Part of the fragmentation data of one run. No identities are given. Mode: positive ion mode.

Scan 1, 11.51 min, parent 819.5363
283.2598 <12> 365.1337 <999> 366.1375 <173> 367.1368 <31> 477.3889 <160>
478.3945 <44> 479.3970 <11>

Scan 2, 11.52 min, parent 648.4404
117.0880 <38> 157.1212 <60> 175.1285 <93> 197.1129 <45> 233.1714 <72>
253.2119 <36> 283.2592 <46> 291.2142 <62> 313.1963 <60> 331.2141 <42>
337.1027 <999> 338.1079 <109> 371.2373 <37> 389.2499 <118> 409.2655 <37>
438.2804 <73> 438.7889 <58> 447.2885 <158> 448.2930 <52> 467.3062 <46>
496.3304 <102> 503.3169 <37> 505.3345 <76> 506.3376 <40> 563.3755 <100>
621.4151 <126> 645.4995 <67> 648.4378 <352>

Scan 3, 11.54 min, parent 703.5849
85.0954 <26> 133.0865 <32> 155.1012 <27> 239.1444 <29> 247.2423 <33>
248.2446 <29> 261.1075 <26> 305.2457 <29> 309.2766 <999> 310.2825 <190>
311.2883 <102> 312.2987 <45> 331.1995 <26> 333.2718 <38> 361.2390 <34>
365.1356 <392> 366.1386 <37> 393.2982 <430> 393.3588 <29> 394.2993 <67>
411.3598 <26> 563.3892 <30> 615.5278 <162> 616.5325 <48> 635.4714 <56>
685.5221 <25> 701.5242 <112> 703.5839 <903>

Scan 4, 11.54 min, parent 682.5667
135.1127 <28> 151.1065 <35> 192.1806 <23> 227.1428 <23> 243.1005 <28>
247.2374 <28> 265.2450 <34> 337.1031 <516> 338.1074 <189> 345.2314 <30>
365.1351 <999> 366.1375 <324> 367.1054 <23> 367.1416 <94> 385.2266 <32>
397.2814 <26> 401.2323 <53> 405.2852 <30> 443.3512 <27> 477.3993 <25>
613.5174 <49> 615.5112 <32> 627.4909 <41> 679.5463 <139> 679.6364 <23>
680.5525 <42> 680.5826 <78> 682.5687 <995>

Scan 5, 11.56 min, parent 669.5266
94.0700 <55> 125.0920 <90> 139.0815 <46> 152.1042 <49> 227.1515 <53>
227.1951 <89> 259.1731 <44> 295.1858 <47> 309.2814 <59> 325.2052 <60>
357.2334 <48> 365.1324 <182> 383.2111 <64> 385.2372 <291> 386.2375 <49>
387.2516 <222> 388.2477 <50> 389.2275 <79> 397.2829 <54> 410.2832 <50>
413.2999 <91> 527.4080 <43> 599.4600 <100> 665.5539 <61> 666.5699 <119>
667.4937 <170> 667.5524 <108> 669.5261 <999>

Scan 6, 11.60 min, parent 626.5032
145.0873 <36> 151.1065 <59> 153.0878 <77> 156.1034 <49> 167.1062 <76>
175.1427 <36> 183.0957 <109> 195.0973 <76> 196.1038 <56> 213.1086 <75>
239.1243 <39> 243.2079 <62> 277.1749 <82> 295.1882 <82> 313.2701 <60>
317.1709 <738> 318.1737 <113> 325.1920 <64> 327.2431 <47> 343.2195 <44>
345.1941 <85> 345.2319 <256> 346.2391 <42> 397.2923 <48> 558.4739 <62>
623.5358 <44> 624.5223 <46> 626.5009 <999>

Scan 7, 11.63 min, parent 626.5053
93.0753 <31> 107.0826 <35> 119.0830 <90> 127.0733 <36> 133.0972 <43>
167.1045 <45> 183.0988 <230> 195.0969 <51> 213.1149 <67> 217.1219 <33>
228.2037 <74> 259.1608 <54> 261.2216 <57> 277.1721 <59> 295.1275 <46>
295.1841 <108> 315.1939 <32> 317.1706 <757> 318.1698 <112> 325.2744 <31>
343.2287 <34> 345.2057 <84> 345.2331 <81> 366.1316 <36> 371.2149 <32>
623.4752 <69> 624.5220 <41> 626.5045 <999>

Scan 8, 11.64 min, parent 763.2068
99.0752 <301> 117.0884 <507> 157.1174 <834> 175.1301 <999> 176.1320 <292>
215.1424 <260> 233.1715 <635> 244.1620 <229> 273.1870 <256> 291.2116 <291>
307.2635 <223> 309.2814 <463> 313.1992 <200> 332.2315 <209> 380.2488 <190>
389.2497 <387> 447.2942 <334> 495.8307 <210> 505.3347 <631> 506.3419 <262>
563.3812 <554> 621.4177 <250> 622.4245 <234> 677.4462 <207> 679.4510 <328>
680.4595 <267> 737.5133 <418> 760.5850 <196>

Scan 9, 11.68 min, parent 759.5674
99.0752 <197> 115.0706 <356> 117.0857 <691> 157.1185 <269> 175.1312 <999>
184.0713 <166> 215.1426 <263> 233.1725 <664> 244.1662 <234> 273.1879 <169>
307.2593 <173> 331.2188 <178> 380.2413 <168> 389.2498 <279> 445.2261 <413>
447.2906 <420> 467.3062 <173> 496.8219 <189> 505.3318 <515> 506.3322 <175>
563.3751 <368> 564.3765 <163> 621.4211 <333> 679.4611 <256> 737.5050 <408>
738.5109 <269> 757.5665 <284> 759.5739 <327>

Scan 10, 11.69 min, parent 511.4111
81.0568 <71> 95.0818 <50> 105.0644 <51> 109.0964 <96> 111.0761 <42>
121.1186 <61> 125.0753 <42> 133.0916 <45> 136.1183 <64> 145.0991 <47>
181.0051 <45> 191.1756 <54> 199.1643 <53> 209.1870 <49> 214.1887 <45>
227.1090 <52> 227.1394 <999> 228.1434 <170> 245.1555 <50> 257.2805 <67>
259.0071 <58> 264.2358 <44> 308.2883 <54> 361.3471 <48> 365.0910 <53>
422.3717 <46> 445.2257 <58> 511.4098 <657>

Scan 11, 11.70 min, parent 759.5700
99.0771 <167> 115.0710 <398> 117.0870 <493> 157.1210 <410> 175.1298 <482>
186.1217 <305> 215.1394 <363> 215.1608 <214> 233.1728 <999> 244.1624 <174>
291.2104 <284> 309.2805 <159> 349.2614 <259> 389.2615 <332> 407.2887 <149>
409.2661 <260> 438.2860 <189> 447.2920 <375> 465.3430 <162> 467.3063 <153>
505.3322 <252> 525.3525 <235> 563.3796 <317> 621.4184 <248> 679.4558 <289>
732.5411 <153> 737.5026 <331> 757.5621 <184>

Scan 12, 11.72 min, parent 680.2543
123.0782 <12> 125.0940 <12> 151.1085 <22> 153.0853 <16> 217.1176 <13>
221.1094 <12> 227.1978 <26> 228.2010 <12> 247.2462 <16> 255.2326 <13>
280.1610 <11> 283.2599 <114> 284.2628 <44> 310.2766 <12> 337.1012 <473>
338.1071 <87> 339.1055 <26> 361.2553 <14> 362.2374 <13> 365.1337 <999>
366.1385 <195> 367.1478 <41> 383.2213 <11> 611.4606 <17> 612.4735 <12>
677.4431 <19> 677.5112 <33> 678.5592 <15>

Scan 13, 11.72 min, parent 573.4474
93.0652 <27> 97.0956 <28> 105.0636 <23> 147.1093 <33> 151.0894 <29>
151.1091 <29> 181.1613 <24> 227.1980 <999> 228.1983 <41> 233.1112 <348>
234.0951 <26> 234.1143 <45> 251.2448 <31> 261.1109 <45> 265.1758 <26>
265.2502 <33> 283.2616 <103> 284.2671 <41> 289.1891 <26> 291.1937 <108>
310.2823 <24> 317.2165 <27> 337.1045 <263> 365.1368 <116> 390.3410 <25>
571.4150 <34> 571.5753 <31> 573.4453 <151>

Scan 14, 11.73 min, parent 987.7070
115.0703 <251> 117.0863 <448> 157.1178 <171> 159.1349 <141> 175.1295 <379>
217.1688 <134> 233.1709 <661> 243.1510 <212> 244.1641 <239> 273.1786 <189>
291.2164 <319> 302.2043 <154> 331.2228 <183> 350.2559 <138> 445.2745 <170>
447.3077 <157> 476.3311 <136> 505.3518 <142> 505.4282 <138> 641.4682 <182>
679.4665 <184> 737.5070 <172> 795.5425 <220> 984.7320 <333> 985.2428 <135>
985.7071 <325> 985.7761 <240> 987.7175 <999>

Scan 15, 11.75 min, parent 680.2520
151.1078 <13> 183.1032 <14> 191.1797 <14> 207.1360 <28> 227.1952 <53>
243.0979 <16> 247.2345 <15> 280.2585 <14> 283.2596 <191> 283.3069 <14>
284.2660 <60> 285.2672 <15> 311.2873 <25> 327.2183 <32> 335.2939 <19>
337.1012 <564> 337.2485 <25> 338.1045 <86> 339.1019 <21> 363.2532 <25>
365.1347 <999> 366.1343 <221> 367.1393 <44> 389.2440 <15> 611.4839 <15>
677.5275 <27> 677.5570 <34> 678.5372 <16>

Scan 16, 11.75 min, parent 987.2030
81.0627 <107> 101.0899 <140> 115.0705 <139> 159.1376 <109> 175.1304 <185>
233.1709 <237> 255.1476 <104> 264.1744 <133> 291.2145 <235> 299.7276 <147>
309.2240 <113> 357.7725 <134> 370.2785 <98> 532.4080 <129> 564.3859 <124>
674.4996 <238> 679.4609 <129> 733.5446 <99> 737.4974 <104> 795.5486 <124>
854.6141 <98> 983.6799 <183> 983.7448 <143> 984.2276 <100> 984.7177 <335>
985.1722 <173> 985.2352 <261> 987.2052 <999>

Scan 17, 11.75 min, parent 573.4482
105.1029 <20> 111.1130 <17> 135.0744 <15> 158.9646 <17> 163.1452 <18>
165.0524 <21> 179.1787 <16> 191.1765 <15> 194.1255 <18> 200.1452 <17>
207.1299 <21> 227.1971 <999> 228.2020 <57> 233.0612 <21> 233.1113 <78>
243.0945 <28> 260.9645 <17> 261.1074 <53> 261.1346 <24> 263.1739 <19>
283.2623 <78> 291.1954 <87> 337.1024 <95> 338.0776 <21> 365.1313 <37>
410.3505 <21> 557.3574 <16> 571.4416 <23>

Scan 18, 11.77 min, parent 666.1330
117.0873 <56> 147.1170 <46> 157.0976 <67> 157.1147 <48> 175.1280 <54>
185.1167 <65> 233.1746 <101> 235.1579 <57> 267.1775 <58> 322.2026 <70>
327.2236 <58> 342.2155 <49> 365.1372 <155> 380.7374 <59> 385.2260 <61>
438.7863 <53> 447.2944 <146> 496.3190 <39> 501.3072 <43> 505.3362 <177>
527.4072 <154> 528.4032 <38> 544.3536 <44> 563.3776 <52> 621.4233 <58>
663.5526 <999> 664.4774 <44> 664.5558 <531>

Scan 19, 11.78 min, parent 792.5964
137.0987 <24> 165.0539 <26> 177.1115 <19> 184.0699 <23> 219.1694 <26>
225.1147 <22> 267.1530 <21> 280.1813 <20> 301.1692 <27> 307.2485 <32>
309.2724 <55> 311.2948 <42> 320.2110 <22> 322.6635 <25> 338.2611 <22>
355.0717 <21> 355.2599 <19> 409.3033 <20> 444.3527 <19> 655.4824 <20>
657.4808 <19> 716.5533 <19> 770.5775 <20> 788.6107 <23> 789.5460 <26>
789.6270 <20> 790.5844 <45> 792.5954 <999>

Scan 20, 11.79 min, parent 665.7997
117.0863 <104> 125.0894 <43> 156.0873 <38> 158.1254 <35> 175.1289 <110>
186.1199 <68> 206.1351 <36> 215.1460 <56> 233.1721 <122> 267.1653 <46>
273.1850 <35> 302.2012 <38> 306.2121 <39> 313.1973 <49> 325.1984 <40>
349.2603 <53> 365.1317 <87> 385.2327 <53> 389.2486 <82> 447.2944 <61>
497.3336 <41> 503.3260 <36> 505.3320 <71> 506.3359 <50> 561.3541 <61>
563.3662 <78> 621.4136 <96> 663.5560 <999>

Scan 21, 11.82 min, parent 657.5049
131.0716 <44> 137.1277 <50> 201.1632 <52> 242.2774 <54> 250.1169 <45>
251.1155 <43> 251.2409 <46> 291.2139 <66> 305.2502 <58> 306.2403 <52>
309.2762 <999> 310.2778 <235> 311.2903 <93> 319.2151 <100> 341.3148 <59>
342.2126 <47> 343.1849 <44> 345.2042 <74> 347.2163 <49> 371.2515 <240>
373.2027 <149> 467.8055 <46> 506.3440 <62> 511.4136 <46> 587.5021 <48>
654.5219 <97> 655.5259 <212> 657.5087 <246>

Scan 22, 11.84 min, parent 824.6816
177.1081 <71> 183.2060 <140> 191.1077 <94> 205.0990 <53> 215.1431 <60>
219.1396 <75> 255.2312 <999> 256.2288 <80> 267.1748 <53> 277.2167 <50>
283.2617 <169> 297.2755 <133> 309.2799 <98> 337.0980 <58> 337.2782 <71>
365.1393 <55> 377.3157 <87> 387.3170 <78> 545.3806 <64> 572.3708 <65>
584.4025 <50> 679.4613 <58> 679.5165 <52> 822.0407 <63> 822.2348 <54>
822.5894 <129> 822.6534 <68> 824.6833 <259>

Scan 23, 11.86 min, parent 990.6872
117.0877 <495> 157.1181 <275> 159.1345 <171> 175.1281 <315> 176.1350 <134>
215.1453 <126> 233.1658 <150> 244.1609 <138> 273.1861 <172> 302.2079 <186>
331.2254 <153> 331.7335 <138> 447.2877 <186> 503.3235 <147> 505.3362 <211>
621.4156 <144> 679.4911 <159> 795.5438 <249> 796.5493 <147> 797.5538 <121>
911.6354 <121> 979.1818 <152> 986.7687 <130> 987.1996 <391> 987.7020 <967>
988.2177 <865> 988.7098 <700> 990.6974 <999>

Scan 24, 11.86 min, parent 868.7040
81.0637 <41> 89.0668 <45> 131.0676 <47> 137.1299 <42> 220.1198 <47>
221.1315 <92> 249.1185 <48> 255.2289 <999> 256.2312 <86> 266.1601 <49>
271.2640 <48> 275.1161 <42> 283.2552 <45> 293.2154 <60> 314.2767 <41>
337.1042 <73> 365.1218 <44> 387.3123 <102> 459.3846 <45> 557.4272 <82>
582.4272 <54> 670.4861 <41> 799.6207 <42> 865.5896 <45> 865.6261 <46>
865.6771 <107> 866.6738 <177> 868.7008 <297>

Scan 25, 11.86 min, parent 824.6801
127.1129 <48> 130.0581 <48> 157.0985 <59> 175.1239 <52> 177.1058 <132>
207.1279 <49> 237.1242 <51> 253.1605 <48> 255.2306 <999> 283.2599 <90>
291.2282 <60> 297.2761 <103> 301.2039 <59> 380.2535 <54> 397.2427 <65>
403.2172 <55> 467.8115 <58> 496.3339 <62> 519.9901 <57> 539.3787 <49>
691.5024 <49> 699.9584 <51> 820.6254 <49> 821.6537 <50> 822.1682 <50>
822.5817 <61> 822.6649 <116> 824.6866 <191>

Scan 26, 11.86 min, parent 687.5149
157.1119 <82> 175.1343 <128> 239.1474 <146> 241.1898 <81> 264.2536 <90>
265.2532 <154> 283.2609 <193> 295.2657 <94> 297.2713 <365> 365.2970 <89>
375.1967 <79> 387.2502 <79> 391.2398 <123> 401.2266 <277> 403.2408 <999>
404.2485 <239> 432.3589 <102> 438.7844 <83> 447.3532 <77> 485.3329 <85>
535.4479 <77> 629.4658 <98> 666.6430 <117> 667.4519 <132> 670.4949 <80>
684.5542 <280> 685.5264 <286> 687.5162 <676>

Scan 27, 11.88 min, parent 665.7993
99.0740 <64> 115.0703 <64> 117.0879 <334> 157.1201 <135> 166.1229 <73>
175.1318 <258> 186.1212 <192> 195.1441 <68> 215.1415 <158> 233.1730 <225>
234.1776 <69> 239.1254 <70> 255.1543 <79> 267.1569 <69> 291.2134 <121>
325.1978 <75> 331.2081 <64> 351.2147 <98> 365.1342 <172> 380.2431 <98>
389.2530 <196> 409.2649 <113> 447.2926 <258> 467.3032 <102> 505.3318 <221>
563.3738 <161> 621.4214 <135> 663.5501 <999>

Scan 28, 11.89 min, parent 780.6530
89.0482 <45> 111.1172 <42> 128.1467 <39> 140.0840 <41> 191.1185 <37>
255.2291 <999> 256.2318 <97> 256.2707 <76> 283.2623 <67> 297.2768 <179>
299.1486 <38> 311.1496 <39> 341.3321 <42> 350.2108 <42> 387.2574 <44>
407.2634 <39> 409.3111 <40> 446.2932 <50> 465.3736 <38> 479.3343 <39>
495.3360 <40> 519.4800 <41> 611.4609 <63> 638.4540 <47> 713.5314 <41>
777.5854 <81> 777.6171 <73> 778.5987 <98>

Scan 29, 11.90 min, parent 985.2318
87.0418 <401> 115.0725 <408> 117.0866 <999> 157.1180 <758> 159.1342 <329>
175.1297 <946> 204.1549 <284> 215.1410 <593> 233.1682 <781> 244.1635 <710>
270.7041 <314> 273.1837 <700> 291.2137 <899> 320.2395 <443> 328.7476 <280>
331.2257 <345> 349.2582 <306> 408.2999 <434> 505.3576 <364> 563.4006 <323>
674.5043 <332> 679.4675 <281> 737.4908 <303> 795.5382 <499> 853.5842 <324>
979.2150 <274> 983.6807 <389> 985.2321 <953>

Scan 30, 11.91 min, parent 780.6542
107.0782 <37> 134.1022 <40> 142.1668 <42> 149.0875 <34> 161.1274 <32>
175.1304 <32> 176.1297 <34> 208.0990 <40> 215.1750 <35> 223.0598 <35>
255.2295 <999> 256.2324 <220> 283.2587 <151> 287.2024 <32> 297.2726 <169>
382.2380 <38> 443.3627 <50> 447.3111 <40> 469.3131 <31> 473.3114 <34>
495.3331 <39> 496.3394 <33> 603.4290 <39> 611.4693 <90> 615.4399 <45>
778.6149 <65> 778.6744 <51> 779.0093 <44>

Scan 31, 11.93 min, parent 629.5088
83.0814 <23> 135.1150 <30> 173.1290 <26> 261.1838 <28> 283.2603 <999>
284.2299 <24> 284.2676 <92> 301.2149 <56> 307.2646 <40> 317.1681 <31>
317.2086 <52> 319.1857 <560> 320.1924 <77> 320.2329 <65> 339.2873 <45>
343.2224 <185> 344.2183 <29> 345.1980 <26> 345.2383 <28> 347.2266 <22>
371.2509 <30> 471.3788 <28> 561.4387 <63> 562.4612 <36> 577.5049 <31>
626.4974 <26> 627.4896 <101> 629.5074 <480>

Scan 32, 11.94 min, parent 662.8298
101.0909 <379> 115.0742 <319> 117.0862 <916> 157.1178 <471> 175.1290 <962>
186.1193 <378> 197.1104 <266> 215.1426 <308> 233.1714 <840> 244.1567 <284>
291.2121 <630> 309.2774 <700> 310.2736 <538> 311.2886 <647> 331.2105 <275>
389.2506 <807> 438.2828 <439> 447.2939 <456> 496.8253 <247> 503.3235 <287>
505.3346 <820> 563.3760 <999> 564.3769 <333> 605.4438 <290> 621.4166 <564>
622.4150 <368> 659.5169 <420> 660.5352 <306>

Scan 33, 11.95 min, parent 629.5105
94.0939 <26> 109.1005 <39> 119.0791 <51> 145.0972 <35> 151.1100 <56>
162.0923 <27> 211.1724 <28> 279.1942 <28> 283.2616 <999> 284.2655 <114>
300.1635 <34> 307.2600 <29> 309.2783 <27> 313.2706 <58> 317.1683 <46>
317.2043 <76> 318.2091 <47> 319.1860 <822> 320.1905 <109> 320.2258 <35>
343.2221 <128> 344.2274 <44> 371.2510 <100> 561.4473 <28> 577.5162 <66>
626.4914 <71> 627.4997 <115> 629.5109 <422>

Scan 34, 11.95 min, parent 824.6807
89.0544 <43> 133.0813 <58> 158.1198 <28> 183.2056 <51> 186.1252 <26>
187.1420 <25> 255.2296 <999> 256.2336 <218> 257.2310 <46> 268.2822 <28>
283.2643 <45> 297.2750 <30> 299.2556 <89> 302.1771 <29> 307.2267 <25>
311.2856 <30> 343.2336 <28> 343.2829 <31> 409.2734 <26> 496.3236 <42>
505.3416 <26> 603.9075 <41> 623.3607 <25> 638.4841 <25> 821.6771 <31>
822.2558 <52> 822.6204 <27> 824.6822 <255>

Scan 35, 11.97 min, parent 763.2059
115.0721 <333> 117.0871 <899> 157.1206 <514> 175.1290 <824> 186.1208 <575>
206.1346 <270> 215.1422 <514> 233.1716 <784> 244.1624 <566> 273.1869 <529>
291.2141 <444> 331.2299 <338> 389.2480 <317> 409.2610 <317> 438.2890 <519>
447.2909 <999> 448.2954 <258> 467.3064 <425> 467.8070 <387> 496.3246 <309>
496.8292 <301> 505.3354 <577> 563.3759 <598> 621.4197 <557> 674.5081 <237>
679.4677 <651> 737.5019 <453> 761.5721 <258>

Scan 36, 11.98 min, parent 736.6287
83.0802 <33> 111.1170 <50> 124.0844 <33> 133.0756 <32> 149.1292 <42>
187.1234 <35> 222.1359 <36> 255.2290 <999> 255.3152 <31> 256.2365 <132>
257.2314 <34> 259.1350 <32> 283.2594 <361> 284.2658 <74> 292.1964 <32>
297.2782 <96> 323.1898 <32> 352.3041 <35> 365.1352 <57> 411.3557 <56>
451.2822 <46> 453.2912 <35> 455.3794 <32> 488.3136 <39> 665.5014 <41>
669.5331 <43> 733.5663 <38> 734.6316 <54>

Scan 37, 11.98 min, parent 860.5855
89.0182 <66> 157.1022 <65> 161.0918 <65> 165.0915 <70> 179.1045 <66>
185.1330 <78> 196.0643 <77> 216.9175 <85> 217.1987 <64> 337.1020 <86>
365.1423 <101> 413.3227 <88> 428.3184 <61> 447.3315 <72> 501.3889 <81>
629.4983 <63> 640.9526 <76> 644.4845 <59> 662.6104 <79> 792.5968 <999>
793.5977 <527> 794.6023 <281> 814.5714 <93> 856.6321 <118> 856.7011 <95>
857.6154 <210> 857.6874 <181> 858.6468 <74>

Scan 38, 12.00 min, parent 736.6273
117.0844 <41> 159.1157 <34> 163.1478 <68> 165.0854 <35> 177.1114 <34>
233.1715 <40> 255.2298 <999> 256.2325 <265> 282.2513 <41> 283.2587 <175>
284.2703 <51> 297.2768 <87> 298.2907 <31> 300.2650 <32> 301.2057 <33>
309.2768 <52> 363.2550 <34> 417.2858 <36> 421.2381 <41> 453.3001 <64>
456.3014 <42> 582.4451 <34> 605.4427 <39> 670.6036 <31> 733.5605 <58>
733.6274 <38> 734.5698 <83> 736.6237 <170>

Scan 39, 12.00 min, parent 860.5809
113.1282 <49> 121.0970 <77> 173.1356 <56> 182.0999 <71> 201.1491 <46>
225.0293 <52> 239.1770 <55> 332.2618 <51> 335.1883 <75> 337.3174 <53>
377.3211 <49> 423.3606 <66> 474.4035 <53> 524.8325 <49> 613.4793 <89>
662.6034 <69> 668.1434 <63> 681.6465 <50> 720.5906 <47> 792.5953 <999>
793.5929 <593> 794.6094 <175> 814.5705 <65> 856.6260 <47> 857.5987 <67>
857.6557 <122> 858.6203 <116> 858.6633 <139>

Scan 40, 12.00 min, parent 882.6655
123.0274 <66> 125.0934 <58> 173.1481 <60> 174.0998 <77> 198.1104 <70>
201.1067 <83> 291.1555 <56> 295.2020 <64> 311.2872 <355> 312.2882 <207>
437.2502 <60> 488.3557 <74> 503.3169 <81> 527.3900 <60> 545.4148 <64>
558.4106 <58> 583.4317 <57> 597.3976 <57> 706.6234 <58> 767.5835 <78>
773.1422 <61> 861.2555 <60> 879.6427 <91> 879.6859 <82> 880.0408 <67>
880.6570 <231> 880.7298 <135> 882.6658 <999>

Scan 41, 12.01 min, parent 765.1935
117.0865 <522> 157.1177 <525> 175.1300 <411> 186.1223 <830> 215.1404 <889>
233.1719 <968> 244.1628 <363> 273.1822 <624> 281.2440 <376> 291.2124 <484>
389.2509 <999> 409.2637 <847> 438.2828 <671> 447.2907 <757> 467.3039 <466>
467.8081 <443> 496.3279 <383> 505.3323 <900> 525.3434 <635> 553.3611 <418>
563.3796 <758> 621.4124 <667> 679.4536 <742> 680.4565 <593> 737.5001 <820>
763.5497 <389> 763.5872 <578> 765.1870 <871>

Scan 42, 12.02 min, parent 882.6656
90.9788 <70> 111.1135 <56> 149.0995 <64> 165.0877 <95> 168.0353 <53>
168.1066 <59> 177.1077 <53> 207.0947 <55> 226.9480 <77> 293.1353 <59>
311.2918 <200> 312.3071 <75> 346.2454 <54> 359.2858 <60> 392.2077 <59>
422.3542 <54> 514.3892 <55> 518.6176 <60> 541.3168 <52> 542.4294 <59>
554.4219 <72> 571.4320 <60> 600.4872 <55> 879.6556 <137> 879.7239 <102>
880.6540 <109> 880.7621 <156> 882.6645 <999>

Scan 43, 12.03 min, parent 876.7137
89.0535 <96> 143.1090 <122> 149.1266 <128> 153.0840 <140> 191.1364 <98>
211.1479 <99> 221.1337 <149> 237.1197 <107> 255.2300 <98> 293.1270 <98>
307.2613 <999> 308.2603 <284> 309.2755 <202> 311.2914 <282> 333.2733 <153>
357.2345 <108> 365.1299 <103> 447.3151 <98> 487.3045 <102> 496.3246 <101>
532.3497 <95> 539.4192 <100> 559.4274 <94> 711.6605 <95> 792.6030 <105>
873.6574 <389> 874.6812 <321> 876.7138 <360>

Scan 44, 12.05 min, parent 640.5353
95.0826 <38> 125.0907 <33> 135.1127 <73> 161.1290 <39> 189.1290 <55>
239.1215 <33> 300.2001 <33> 301.1444 <31> 307.2706 <37> 317.1687 <102>
325.1970 <83> 326.2083 <31> 329.2473 <55> 330.2508 <40> 333.2810 <96>
334.2831 <36> 337.0990 <53> 339.2854 <133> 340.2888 <31> 357.2388 <33>
357.2784 <37> 389.1688 <28> 621.6791 <34> 636.5142 <34> 637.5364 <999>
638.4757 <66> 638.5385 <837> 640.5377 <384>

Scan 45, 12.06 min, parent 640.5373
125.0944 <53> 126.0932 <25> 151.1110 <28> 152.1095 <28> 217.1098 <25>
265.2633 <25> 307.1967 <25> 307.2663 <25> 317.1703 <29> 325.1952 <101>
329.2402 <72> 330.2444 <25> 333.2738 <83> 334.2801 <73> 338.1006 <24>
339.2869 <244> 340.2909 <65> 344.1948 <25> 357.2400 <34> 359.2568 <43>
379.3071 <28> 385.2684 <30> 389.1805 <25> 407.2501 <24> 603.5320 <69>
637.5369 <999> 638.5422 <632> 640.5314 <502>

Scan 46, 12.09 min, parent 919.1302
171.1338 <716> 175.1309 <173> 195.1337 <153> 229.1398 <171> 261.1722 <146>
273.1882 <154> 293.1331 <173> 299.2295 <157> 307.2593 <580> 308.2691 <160>
311.2708 <189> 326.2042 <171> 389.7838 <145> 506.3511 <168> 513.3989 <440>
525.3472 <203> 557.4243 <491> 575.4635 <192> 576.3803 <154> 603.4383 <151>
615.9257 <171> 678.4493 <164> 834.1123 <187> 915.6797 <513> 916.6302 <230>
916.6861 <401> 917.1342 <260> 919.1207 <999>

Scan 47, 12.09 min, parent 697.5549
151.0911 <59> 158.9586 <68> 159.1131 <98> 163.1657 <67> 191.1745 <75>
210.1161 <73> 235.1585 <95> 253.8450 <70> 255.2322 <127> 256.2373 <146>
263.2329 <60> 266.2524 <60> 283.2624 <92> 351.2199 <69> 369.3393 <93>
383.2332 <76> 413.2651 <185> 415.2491 <60> 441.2824 <61> 561.4526 <133>
613.5242 <110> 631.4576 <74> 635.5192 <79> 694.5339 <88> 694.5984 <80>
695.2365 <66> 695.5729 <500> 697.5564 <999>

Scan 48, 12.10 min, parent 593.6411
81.0863 <9> 94.0905 <13> 105.0871 <10> 111.1029 <11> 119.1106 <9>
123.1489 <11> 133.1147 <12> 136.1469 <10> 151.1040 <12> 153.1599 <10>
167.1749 <9> 181.1982 <13> 181.2156 <10> 199.2083 <10> 227.1861 <10>
227.2464 <54> 247.2885 <28> 265.3068 <16> 266.3083 <14> 283.3221 <96>
284.3264 <58> 285.3275 <19> 308.3266 <10> 313.3477 <20> 339.3682 <16>
591.5789 <11> 591.6249 <31> 593.6407 <999>

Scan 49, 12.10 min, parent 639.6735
109.1218 <40> 195.1427 <53> 210.2033 <26> 265.2987 <29> 266.3075 <37>
278.2434 <24> 283.3224 <26> 315.1640 <34> 317.2449 <37> 324.3231 <34>
325.2681 <85> 326.2712 <26> 327.2573 <32> 329.3170 <120> 333.3461 <68>
337.1806 <122> 339.1881 <28> 339.3604 <116> 340.3649 <43> 389.2528 <38>
390.2498 <24> 603.6648 <50> 635.6614 <41> 636.6611 <181> 637.6033 <41>
637.6756 <899> 637.8173 <27> 639.6724 <999>

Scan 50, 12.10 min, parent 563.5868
107.1019 <59> 109.1104 <60> 111.1331 <135> 125.1566 <80> 133.1254 <66>
135.1432 <106> 139.1416 <69> 145.1279 <62> 149.1657 <79> 157.1320 <74>
157.1547 <82> 167.2106 <59> 213.2223 <54> 223.2112 <74> 247.2198 <52>
249.1977 <57> 251.3101 <80> 261.1622 <60> 263.2200 <55> 282.3401 <60>
363.3629 <636> 363.4135 <61> 364.3779 <134> 486.5463 <67> 560.5075 <53>
561.4971 <75> 561.5851 <85> 563.5886 <999>

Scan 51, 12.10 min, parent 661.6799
97.1181 <65> 117.1133 <85> 157.1511 <75> 175.1699 <184> 186.1582 <62>
239.1747 <53> 255.2083 <48> 265.3101 <98> 291.2753 <63> 309.3449 <999>
310.3493 <218> 311.3593 <183> 312.3602 <52> 323.3223 <61> 339.3644 <99>
351.3001 <57> 379.3646 <82> 389.3383 <140> 447.3883 <315> 505.4391 <232>
506.4481 <69> 525.4683 <82> 563.4984 <125> 564.5086 <66> 621.5615 <176>
622.5616 <62> 659.6685 <240> 661.6800 <911>

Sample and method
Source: Homo sapiens
Instrument: maXis
Study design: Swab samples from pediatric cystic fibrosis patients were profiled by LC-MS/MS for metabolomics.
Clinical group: pediatric cystic fibrosis
Method: maXis LC-MS/MS
Title: Pediatric CF samples
